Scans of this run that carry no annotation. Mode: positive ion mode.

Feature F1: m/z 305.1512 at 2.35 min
215.196 : 100
201.092 : 95
267.165 : 71
250.872 : 70
270.926 : 68
303.077 : 61
180.979 : 57
269.917 : 54
285.277 : 51
287.010 : 48
303.111 : 47
76.954 : 15

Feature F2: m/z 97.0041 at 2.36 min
97.006 : 100
78.000 : 29

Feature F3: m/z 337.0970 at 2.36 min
228.993 : 100
335.216 : 91
329.898 : 77
323.891 : 61
326.909 : 61
317.984 : 60
272.892 : 59
302.890 : 58
312.934 : 58
298.900 : 56
276.901 : 32

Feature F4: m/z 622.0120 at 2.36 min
372.839 : 100
211.001 : 86
460.325 : 78
512.792 : 70
254.945 : 70
591.339 : 70
265.942 : 69
274.875 : 67
323.892 : 67
451.076 : 66
544.288 : 66
414.960 : 64
486.723 : 60
498.794 : 57
475.979 : 55
476.996 : 50
529.260 : 42
586.755 : 42
440.839 : 32
609.456 : 31
467.800 : 26
379.369 : 24
331.948 : 22
560.645 : 20
413.976 : 17
540.018 : 10

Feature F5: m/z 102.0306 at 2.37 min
97.026 : 100
88.022 : 21
99.534 : 19

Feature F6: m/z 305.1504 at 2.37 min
199.174 : 100
302.937 : 98
262.087 : 76
279.909 : 68
204.905 : 62
270.920 : 57
227.882 : 29
268.918 : 18
183.152 : 16

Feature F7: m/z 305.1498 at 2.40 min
288.052 : 100
284.195 : 99
295.912 : 91
288.976 : 82
151.086 : 73
257.022 : 71
279.882 : 68
249.936 : 60
259.109 : 50
267.102 : 15

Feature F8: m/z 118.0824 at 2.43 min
82.941 : 100

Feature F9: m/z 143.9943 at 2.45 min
143.995 : 100
84.960 : 99
138.995 : 87
121.031 : 54
99.002 : 41
97.991 : 34
120.990 : 32
127.039 : 29
97.075 : 24
120.022 : 20
125.984 : 19
106.960 : 10
100.040 : 5

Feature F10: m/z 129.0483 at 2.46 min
129.051 : 100
105.041 : 38
118.038 : 34

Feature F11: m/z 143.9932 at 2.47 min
100.031 : 100
143.994 : 87
97.026 : 82
134.997 : 66
138.988 : 64
102.967 : 57
102.032 : 54
120.023 : 50
134.979 : 49
121.041 : 18

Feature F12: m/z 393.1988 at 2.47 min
149.025 : 100
284.875 : 96
217.851 : 80
375.924 : 80
390.905 : 69
294.906 : 65
326.840 : 65
331.034 : 60
321.777 : 44
377.887 : 31

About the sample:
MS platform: maXis
Method: C18 reverse phase, ESI positive, maXis
Run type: blank
Study: Shiseido skin samples
Tags: skin, beauty products
Accession: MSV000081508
